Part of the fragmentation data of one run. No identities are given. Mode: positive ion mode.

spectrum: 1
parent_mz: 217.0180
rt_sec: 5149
mass: [59.065,111.064,125.011,128.932,140.105,147.059,155.052,156.996,157.869,159.095,162.013,173.113,174.971,175.977,181.876,189.168,199.177,200.121]
intensity: [8,5,4,7,5,15,84,86,11,10,7,92,19,8,6,4,100,3]

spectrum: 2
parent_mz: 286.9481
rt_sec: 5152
mass: [104.992,125.001,139.045,177.068,193.979,196.059,205.044,207.966,208.096]
intensity: [100,2,2,36,3,2,3,3,2]

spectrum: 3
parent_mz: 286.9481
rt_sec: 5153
mass: [104.955,107.137,128.164,177.051,183.118,185.215,191.147,201.254,205.053,213.212,223.169,227.068,228.081,229.001,231.159,241.199,244.049,245.067,251.883,268.283,269.210,270.213]
intensity: [100,4,4,25,11,5,6,3,12,6,4,17,6,22,5,4,6,18,4,10,54,35]

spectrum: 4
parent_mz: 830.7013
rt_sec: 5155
mass: [183.959,184.950,294.216,475.229,573.642,574.986,647.709,660.297,669.910,689.815,724.810,742.707,745.486,746.297,770.083,770.869,771.792,772.714,786.703,795.830,812.542,813.555]
intensity: [100,3,2,3,6,3,3,4,3,24,2,3,6,6,3,8,13,6,3,5,13,12]

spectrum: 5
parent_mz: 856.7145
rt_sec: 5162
mass: [183.962,445.427,573.756,574.542,577.560,599.566,600.451,601.792,627.640,648.550,673.700,715.755,727.181,769.583,771.519,772.423,779.466,796.466,797.577,798.678,838.746,839.732]
intensity: [100,5,16,5,5,13,21,5,5,5,7,10,5,15,11,10,6,23,78,9,12,20]

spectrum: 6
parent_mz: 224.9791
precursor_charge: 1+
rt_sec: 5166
mass: [109.085,123.060,124.108,137.128,141.072,149.190,151.091,153.091,163.893,165.116,166.959,168.218,179.057,182.188,183.130,183.977,184.934,189.074,193.054,197.186,207.229,208.180]
intensity: [3,8,12,4,7,5,12,4,9,14,4,15,35,11,9,17,4,5,8,13,100,22]

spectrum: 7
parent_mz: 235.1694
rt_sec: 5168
mass: [99.100,109.103,121.105,123.101,133.070,137.077,138.084,161.162,164.165,173.078,175.068,177.128,178.087,179.009,187.997,193.006,194.039,199.198,207.221,217.136,218.153]
intensity: [2,2,3,3,3,3,3,4,3,5,12,8,3,18,5,100,5,2,7,37,9]

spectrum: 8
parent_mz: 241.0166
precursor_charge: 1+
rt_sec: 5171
mass: [113.117,121.006,167.072,169.011,177.022,178.999,180.154,180.987,181.911,183.018,195.007,197.177,198.087,199.110,199.929,205.117,209.113,212.899,222.178,223.082,224.133]
intensity: [2,3,3,4,4,4,7,100,87,6,7,4,4,8,2,13,5,4,4,60,5]

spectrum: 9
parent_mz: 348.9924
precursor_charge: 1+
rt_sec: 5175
mass: [118.869,124.015,181.080,184.985,185.041,229.761,288.983,298.249]
intensity: [43,40,42,50,41,44,100,39]

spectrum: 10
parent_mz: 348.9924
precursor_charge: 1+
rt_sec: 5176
mass: [133.081,205.062,242.974,247.236,267.068,275.073,276.110,279.333,285.214,289.199,291.198,303.258,305.112,305.908,307.084,308.158,312.974,321.214,331.175,332.146,334.106,340.405]
intensity: [9,5,6,6,13,8,7,8,9,29,25,11,32,12,8,7,7,8,100,20,5,6]

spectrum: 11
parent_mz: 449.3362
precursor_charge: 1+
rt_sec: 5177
mass: [141.035,142.085,275.139,289.135,290.112,291.135,295.186,308.311,309.189,335.139,365.038,367.175,375.397,389.273,390.187,391.175,405.496,406.980,413.409,431.397,432.291,433.153]
intensity: [42,26,12,20,46,59,9,9,19,11,9,18,9,41,11,29,13,10,11,100,45,16]

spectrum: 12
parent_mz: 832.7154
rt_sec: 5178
mass: [183.965,184.970,355.160,447.380,503.350,510.381,565.535,594.619,633.579,649.665,691.781,745.642,747.522,748.268,750.455,773.568,786.702,789.774,797.273,814.720,815.806]
intensity: [100,3,8,2,2,3,2,2,3,4,3,3,5,2,2,7,2,2,3,12,9]

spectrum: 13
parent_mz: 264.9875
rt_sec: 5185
mass: [97.101,109.101,111.117,135.117,149.133,221.993,222.977,223.978,224.979,247.242,264.987]
intensity: [2,2,2,2,2,4,100,78,24,9,85]

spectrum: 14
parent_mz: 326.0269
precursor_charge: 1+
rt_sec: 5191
mass: [222.995,223.979,224.979,266.006,266.990]
intensity: [2,3,34,41,100]

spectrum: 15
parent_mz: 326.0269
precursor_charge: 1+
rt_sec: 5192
mass: [123.040,124.049,165.017,193.974,238.178,251.012,263.001,265.030,265.947,266.955,268.065,282.342,283.225,284.017,285.081,290.187,291.346,308.264,309.166]
intensity: [2,3,2,2,4,5,3,5,100,44,9,3,3,5,3,4,2,32,9]

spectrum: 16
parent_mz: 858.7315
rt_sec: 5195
mass: [183.952,184.987,573.670,576.443,594.560,601.621,602.582,659.599,723.875,771.840,774.231,798.705,801.163,815.283,823.040,840.737,841.707]
intensity: [100,5,2,3,4,3,2,2,2,2,3,3,3,3,3,12,2]

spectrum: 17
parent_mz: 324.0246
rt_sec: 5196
mass: [121.137,180.056,181.051,193.110,196.151,210.179,212.098,221.184,236.206,239.021,263.965,264.942,266.067,267.101,282.000,283.046,287.028,288.337,296.296,305.271,306.173,307.140]
intensity: [4,8,8,5,4,8,4,4,4,7,79,100,30,7,7,7,6,5,16,18,82,27]

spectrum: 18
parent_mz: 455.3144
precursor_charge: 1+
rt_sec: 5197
mass: [209.202,267.202,273.260,306.273,309.263,315.295,323.306,325.195,329.302,367.293,369.397,371.121,373.128,381.309,393.432,397.185,399.279,409.269,411.256,420.390,437.376,438.451]
intensity: [10,8,14,10,10,16,9,23,19,15,9,42,28,29,11,24,12,18,10,8,100,44]

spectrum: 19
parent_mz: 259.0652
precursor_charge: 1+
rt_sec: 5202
mass: [61.025,140.110,156.139,157.061,159.086,161.094,174.220,175.174,177.138,182.224,195.251,198.107,199.159,201.132,202.135,213.185,214.093,216.093,217.056,223.179,241.219,242.186]
intensity: [7,11,5,32,5,14,4,14,14,7,4,11,36,36,7,8,6,10,100,6,73,21]

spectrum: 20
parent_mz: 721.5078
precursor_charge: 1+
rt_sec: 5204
mass: [184.039,489.482,518.971,521.706,534.291,552.418,596.345,640.253,661.006,661.710,662.648,663.405,672.691,676.582,678.237,679.325,680.297,703.112,703.873,704.916,705.602,712.186]
intensity: [100,19,17,18,17,19,22,18,26,53,21,53,18,37,21,22,18,33,89,76,20,21]

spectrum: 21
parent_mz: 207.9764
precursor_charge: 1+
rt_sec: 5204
mass: [98.096,121.959,148.111,151.124,164.107,166.087,171.930,190.123,190.157,198.134,207.976]
intensity: [2,1,2,2,1,2,1,3,2,1,100]

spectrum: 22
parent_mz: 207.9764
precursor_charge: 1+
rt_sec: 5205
mass: [106.037,109.946,113.093,114.005,115.957,135.060,136.101,147.944,149.951,154.089,159.111,162.089,166.072,166.966,179.078,180.126,184.961,190.223,191.137,193.116]
intensity: [5,5,4,3,13,6,2,3,5,4,5,6,48,86,4,28,4,18,100,5]

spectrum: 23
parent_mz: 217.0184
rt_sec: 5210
mass: [110.975,114.093,133.011,143.052,146.955,155.059,157.115,158.050,159.053,173.161,173.898,175.068,180.988,189.231,199.093]
intensity: [4,2,2,5,2,37,60,8,10,78,15,16,7,4,100]

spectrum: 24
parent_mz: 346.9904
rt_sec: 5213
mass: [163.146,177.087,187.024,219.083,233.276,234.230,242.023,245.261,262.033,264.909,277.329,287.184,288.058,289.201,301.904,303.190,305.253,306.210,309.153,329.278,330.177,338.266]
intensity: [8,21,16,11,7,17,7,12,21,28,28,32,10,27,5,6,33,15,8,100,7,12]

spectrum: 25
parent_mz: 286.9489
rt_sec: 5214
mass: [104.992,134.131,160.977,177.067,204.860,204.956,218.096]
intensity: [100,2,2,20,2,4,2]

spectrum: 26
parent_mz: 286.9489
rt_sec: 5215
mass: [104.933,134.988,147.045,155.034,171.047,177.067,189.164,198.126,199.076,204.957,225.050,226.109,227.073,228.992,230.170,243.180,245.195,259.276,260.743,268.277,269.187,270.235]
intensity: [100,4,7,10,3,13,5,5,7,20,10,3,13,15,3,4,5,7,3,5,22,13]

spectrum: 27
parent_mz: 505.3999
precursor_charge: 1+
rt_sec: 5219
mass: [281.983,305.193,337.140,341.335,389.153,393.438,395.779,417.395,419.318,420.075,423.264,424.050,445.222,446.120,447.284,459.381,463.287,475.529,478.253,487.414,488.378,497.068]
intensity: [6,5,6,7,5,6,5,16,5,11,16,9,31,14,12,6,6,7,13,100,35,50]

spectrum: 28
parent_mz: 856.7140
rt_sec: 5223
mass: [184.094,550.722,572.456,573.617,574.600,578.786,599.573,600.605,601.504,673.734,710.867,769.648,770.936,771.794,796.676,797.669,799.730,806.712,813.769,829.309,838.713,839.748]
intensity: [100,4,6,9,19,6,16,22,5,5,5,10,6,9,40,79,7,5,4,5,26,20]

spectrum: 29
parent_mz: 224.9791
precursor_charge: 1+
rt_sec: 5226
mass: [109.077,110.974,123.094,124.104,125.036,137.065,139.125,147.062,149.142,151.033,165.049,166.989,168.098,168.936,179.158,182.131,183.009,183.936,189.142,197.111,207.117,208.114]
intensity: [4,2,6,3,3,5,3,3,2,11,19,6,9,7,22,4,15,7,3,12,100,11]

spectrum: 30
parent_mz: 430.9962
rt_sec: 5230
mass: [95.085,97.866,98.984,104.992,130.824,142.141,172.806,181.808,208.954,210.950,233.029,235.289,311.295,312.297,343.017,361.026,382.111,412.085]
intensity: [3,3,100,15,2,3,3,2,19,12,3,2,26,4,5,3,3,3]

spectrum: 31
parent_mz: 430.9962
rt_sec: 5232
mass: [105.008,125.092,208.937,211.059,237.133,249.309,253.133,296.746,312.252,318.990,320.926,341.712,343.047,346.129,349.099,371.083,373.154,395.291,403.465,412.387,413.318,414.438]
intensity: [9,4,14,7,6,4,4,4,4,55,100,6,8,3,21,28,13,5,5,4,47,6]

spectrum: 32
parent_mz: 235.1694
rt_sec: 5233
mass: [95.122,103.046,121.041,135.147,175.146,176.122,177.193,179.114,189.216,191.114,192.111,192.980,193.828,207.217,217.113,218.184,218.957]
intensity: [3,3,3,2,4,3,3,26,3,4,3,100,2,6,40,5,3]

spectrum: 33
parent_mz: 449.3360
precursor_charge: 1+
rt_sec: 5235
mass: [99.122,141.081,142.117,267.101,289.194,290.181,291.152,308.234,309.217,333.245,351.702,365.166,389.202,390.436,391.189,406.084,407.030,408.122,413.357,421.443,431.405,432.334]
intensity: [11,30,25,12,17,57,30,24,11,8,9,18,42,11,13,10,8,9,16,11,100,25]

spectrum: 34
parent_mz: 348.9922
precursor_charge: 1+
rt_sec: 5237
mass: [102.136,112.013,127.865,130.126,138.097,184.151,196.187,265.804,272.788,282.073,286.838,288.983]
intensity: [42,44,41,47,49,46,40,51,43,51,46,100]

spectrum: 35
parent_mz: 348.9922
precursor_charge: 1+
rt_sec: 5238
mass: [179.121,186.892,195.108,197.016,205.004,208.971,233.093,250.100,262.919,263.982,266.902,273.212,289.231,290.185,291.156,293.260,303.128,313.245,321.255,331.204,332.158,340.242]
intensity: [9,9,12,11,11,8,9,9,13,9,11,11,19,9,10,8,15,19,13,100,23,11]

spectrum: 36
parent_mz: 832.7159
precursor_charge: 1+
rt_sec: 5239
mass: [183.950,300.002,355.127,356.140,429.141,561.689,647.719,649.542,745.507,747.635,750.031,772.519,773.564,774.702,797.606,814.820,815.696]
intensity: [100,2,9,5,4,3,3,4,2,2,3,3,9,6,3,9,9]

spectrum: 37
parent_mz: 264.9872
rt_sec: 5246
mass: [97.101,109.101,111.117,135.117,149.133,221.993,222.977,223.978,224.979,247.243,264.987]
intensity: [3,2,2,2,2,5,100,74,23,8,80]

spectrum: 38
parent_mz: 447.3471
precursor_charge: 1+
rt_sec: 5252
mass: [85.004,99.020,141.022,149.000,289.076,307.152,387.229,429.358,431.193]
intensity: [24,20,83,7,100,37,2,4,4]

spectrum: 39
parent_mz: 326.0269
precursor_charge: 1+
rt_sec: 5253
mass: [157.191,183.094,189.909,205.128,210.085,228.051,238.150,244.007,245.134,253.190,255.125,265.950,266.984,270.174,283.147,284.154,285.107,291.161,298.293,307.276,308.161,309.168]
intensity: [5,3,3,3,3,4,4,3,3,3,3,100,37,3,3,7,3,7,4,13,29,20]

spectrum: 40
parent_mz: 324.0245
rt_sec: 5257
mass: [122.068,180.040,180.982,221.059,235.178,240.227,243.041,252.043,259.200,262.311,264.050,264.977,265.982,267.082,278.240,282.165,283.132,288.228,296.245,305.377,306.240,307.078]
intensity: [5,6,10,10,5,7,11,9,5,7,100,72,20,5,9,12,9,16,7,18,71,25]

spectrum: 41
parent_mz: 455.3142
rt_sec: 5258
mass: [313.199,315.318,323.321,325.199,329.268,339.245,343.295,367.279,368.808,370.061,371.173,373.127,381.348,395.399,396.446,397.201,409.312,411.709,413.307,419.268,437.461,438.348]
intensity: [11,14,14,14,10,11,14,11,11,26,42,45,14,42,12,25,10,13,12,11,100,33]

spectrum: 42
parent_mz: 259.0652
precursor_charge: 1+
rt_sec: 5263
mass: [119.090,128.938,135.005,149.016,151.100,153.031,156.950,163.028,167.090,171.133,173.929,175.100,177.102,196.041,199.189,215.252,217.101,231.102,241.226,242.287,249.222,250.906]
intensity: [13,11,28,21,17,41,51,13,19,56,15,10,29,10,35,12,100,19,94,53,14,17]

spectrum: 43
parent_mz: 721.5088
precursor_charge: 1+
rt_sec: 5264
mass: [184.030,259.159,571.715,577.409,591.547,597.691,602.629,637.200,644.488,647.559,648.388,661.546,662.495,664.403,677.436,678.498,685.646,686.620,694.494,695.852,703.687,704.627]
intensity: [100,16,26,19,20,21,28,30,19,23,24,84,55,27,19,16,32,29,24,27,91,74]

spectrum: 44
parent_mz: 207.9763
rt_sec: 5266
mass: [138.965,140.039,151.124,166.087,187.109,207.976]
intensity: [1,1,2,2,1,100]

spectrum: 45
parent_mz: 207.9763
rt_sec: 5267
mass: [116.029,118.083,147.090,148.192,151.078,152.088,162.081,166.147,167.064,179.087,181.186,181.926,184.926,191.155]
intensity: [25,9,10,33,18,6,7,79,26,27,4,7,9,100]

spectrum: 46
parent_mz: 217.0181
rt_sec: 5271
mass: [83.002,107.143,110.961,114.971,128.986,140.006,155.053,157.102,157.977,158.882,163.093,171.157,173.100,175.055,176.004,199.062,200.146]
intensity: [4,4,9,2,2,3,48,60,17,3,2,7,92,8,6,100,5]

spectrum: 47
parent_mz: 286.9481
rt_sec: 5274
mass: [104.992,109.136,113.913,160.977,177.068,213.874,225.163,226.205]
intensity: [100,2,3,3,36,2,2,2]

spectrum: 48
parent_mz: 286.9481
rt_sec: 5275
mass: [97.005,104.973,155.063,168.930,177.115,181.160,185.079,185.981,188.183,205.027,213.192,227.147,229.000,241.147,244.067,245.173,245.911,252.176,258.165,268.166,269.230,270.160]
intensity: [3,100,5,7,12,7,8,3,8,13,14,17,35,6,22,6,3,7,4,12,76,15]

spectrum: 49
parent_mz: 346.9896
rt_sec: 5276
mass: [155.139,163.161,174.999,177.106,185.105,203.166,205.085,219.059,227.288,255.047,265.046,283.092,287.230,288.108,289.222,301.238,303.353,305.041,306.048,311.294,329.192,330.150]
intensity: [5,5,6,4,6,7,4,10,7,6,8,6,21,10,30,5,5,15,10,10,100,15]

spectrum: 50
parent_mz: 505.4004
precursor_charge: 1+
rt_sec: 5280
mass: [249.126,277.250,311.053,341.215,349.142,374.313,420.381,421.226,423.208,431.297,435.418,439.530,445.318,447.347,448.443,459.528,461.154,471.097,477.306,487.438,488.472,496.990]
intensity: [9,7,7,6,6,6,7,10,16,11,9,6,29,27,6,6,7,9,8,100,35,31]

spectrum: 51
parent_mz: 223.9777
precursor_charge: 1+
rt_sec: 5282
mass: [95.126,110.083,116.087,124.117,136.112,137.168,139.053,140.029,148.110,151.919,163.917,164.795,166.161,167.107,181.075,182.075,183.064,194.048,196.124,206.262,207.219,208.011]
intensity: [7,5,12,9,3,7,3,4,21,12,100,9,4,15,9,21,19,4,7,63,24,13]

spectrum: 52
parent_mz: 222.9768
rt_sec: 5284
mass: [92.975,95.115,111.091,112.044,123.030,125.036,126.147,139.108,147.036,153.156,163.033,166.151,177.076,179.176,180.174,181.072,182.029,186.192,187.160,195.207,205.229,207.023]
intensity: [2,3,9,3,3,4,4,4,5,9,34,3,9,7,4,10,20,3,14,8,100,3]

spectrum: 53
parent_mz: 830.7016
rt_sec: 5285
mass: [183.957,310.355,442.407,503.067,561.805,574.794,647.607,668.702,681.256,689.838,724.236,756.732,770.693,771.620,772.543,773.582,788.013,789.156,795.814,809.955,812.714,813.658]
intensity: [100,4,4,7,4,7,7,6,5,25,4,6,20,14,11,4,4,4,6,5,10,7]

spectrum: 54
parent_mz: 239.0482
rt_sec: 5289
mass: [116.968,117.972,124.112,133.086,138.001,138.128,138.984,156.011,162.001,164.144,179.027,179.146,180.011,180.995,181.085,182.154,195.037,196.040,196.170,197.041,221.203,222.185]
intensity: [24,9,3,3,61,2,3,8,36,3,100,2,5,45,2,15,5,32,4,80,5,6]

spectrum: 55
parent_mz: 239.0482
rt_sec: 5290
mass: [115.057,123.082,133.109,138.030,151.133,177.158,178.135,179.005,180.004,181.178,182.210,193.098,194.950,196.056,197.054,203.236,221.142,222.187]
intensity: [4,3,12,3,2,5,4,100,4,6,5,4,6,15,49,4,50,9]

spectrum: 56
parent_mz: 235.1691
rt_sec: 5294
mass: [109.077,113.056,137.112,139.170,147.185,149.150,149.902,157.100,175.141,176.031,177.148,178.071,179.157,189.188,191.240,193.004,193.846,199.218,217.147,218.978]
intensity: [3,3,4,2,3,7,3,6,8,5,9,4,12,6,5,100,6,6,48,6]

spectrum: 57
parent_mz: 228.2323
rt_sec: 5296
mass: [88.059,101.038,111.096,111.985,113.113,128.082,147.111,164.087,166.203,168.010,169.188,170.118,171.056,182.177,183.163,186.197,186.978,192.242,193.229,199.073,211.116,228.230]
intensity: [5,5,3,3,4,25,6,5,9,25,10,24,3,4,9,15,16,16,10,4,30,100]

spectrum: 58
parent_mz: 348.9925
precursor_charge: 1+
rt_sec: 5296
mass: [109.010,138.022,144.056,151.045,156.105,159.027,168.174,184.986,213.938,288.983,308.868,331.245]
intensity: [54,55,51,55,50,56,52,100,52,85,62,82]

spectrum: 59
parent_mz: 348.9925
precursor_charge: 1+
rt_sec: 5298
mass: [151.041,227.223,231.109,237.247,242.921,247.149,252.312,260.980,267.039,272.993,275.224,289.216,290.282,290.984,292.168,305.349,306.293,307.209,330.303,331.347,332.263,340.773]
intensity: [8,6,6,8,5,7,5,14,18,8,5,15,6,6,5,7,7,8,8,100,13,6]

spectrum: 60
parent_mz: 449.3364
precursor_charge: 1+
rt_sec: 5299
mass: [141.056,142.122,290.224,291.251,308.178,309.223,335.225,343.103,361.343,365.071,367.268,373.431,389.216,391.359,403.398,405.453,406.387,407.438,413.424,431.407,432.372,433.213]
intensity: [31,28,36,28,12,15,7,7,10,14,23,6,30,29,11,9,9,7,7,100,19,7]

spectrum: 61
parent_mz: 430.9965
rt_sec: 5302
mass: [98.984,100.112,104.992,114.898,157.087,197.014,208.954,210.951,218.997,269.146,311.294,312.298,320.924,364.876,390.032,393.967]
intensity: [100,3,27,3,3,3,36,19,3,3,27,7,4,4,3,3]

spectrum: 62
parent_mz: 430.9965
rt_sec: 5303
mass: [98.872,104.973,209.025,311.338,318.949,320.953,329.323,341.155,342.229,343.037,347.122,349.097,357.318,371.237,372.215,373.099,389.132,396.377,412.382,413.393,414.374,423.059]
intensity: [5,11,11,37,65,100,4,4,4,5,5,24,5,17,4,10,7,7,11,33,8,8]

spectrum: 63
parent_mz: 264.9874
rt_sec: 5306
mass: [95.086,97.101,109.101,135.117,221.993,222.977,223.978,224.979,247.243,264.988]
intensity: [2,2,2,2,5,100,75,23,7,80]

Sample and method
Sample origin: Homo sapiens
Acquired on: LTQ Orbitrap Velos
Run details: material: Calu-3 2B4 cells; treatment: mock infection; method: lipidomics, positive mode; time: 18 hours
Study: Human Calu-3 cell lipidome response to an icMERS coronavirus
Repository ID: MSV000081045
